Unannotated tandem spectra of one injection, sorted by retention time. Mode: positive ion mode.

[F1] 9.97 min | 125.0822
strong (>30%): 80.051 84.959 125.086
medium (5-30%): 78.035 83.048 84.044 116.971

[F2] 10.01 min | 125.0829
strong (>30%): 84.959

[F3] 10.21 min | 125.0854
strong (>30%): 80.047 85.076 116.973 118.969
medium (5-30%): 115.967

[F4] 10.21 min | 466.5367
strong (>30%): 466.539
medium (5-30%): 107.086 135.012 177.118 207.064 239.124 243.074 260.953 317.108 378.712 396.251 401.040 413.931 425.047 425.717 427.745 445.314 464.311

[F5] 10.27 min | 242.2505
strong (>30%): 242.251
medium (5-30%): 84.077 149.132 178.897 183.944 194.930 197.122 203.043 212.209
weak (<5%): 205.179 214.160

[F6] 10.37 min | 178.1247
strong (>30%): 119.050 178.124
medium (5-30%): 149.009 167.028

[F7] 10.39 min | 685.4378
strong (>30%): 685.445
medium (5-30%): 175.035 175.150 183.050 228.172 301.256 321.251 345.101 439.205 542.239 575.406 609.404 616.889 622.761 640.495 641.954 658.783 683.394

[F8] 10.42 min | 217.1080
strong (>30%): 217.105
medium (5-30%): 83.984 84.040 118.089 153.941 174.957 175.085 195.019

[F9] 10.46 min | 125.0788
strong (>30%): 116.970 125.082
medium (5-30%): 84.955 96.044

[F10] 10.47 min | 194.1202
strong (>30%): 194.119
medium (5-30%): 135.045 169.000 170.963 178.991
weak (<5%): 112.054 120.079 167.022

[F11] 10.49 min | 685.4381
strong (>30%): 685.440
medium (5-30%): 496.268
weak (<5%): 226.120 287.295 298.272 341.192 343.116 422.302 439.195 511.501 522.792 562.521 563.826 593.739 619.766 641.954 656.514 682.495

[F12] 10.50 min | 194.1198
strong (>30%): 194.119
medium (5-30%): 118.965 135.043 150.991 151.095 167.079 172.954 178.991

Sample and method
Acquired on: maXis
Run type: blank
Data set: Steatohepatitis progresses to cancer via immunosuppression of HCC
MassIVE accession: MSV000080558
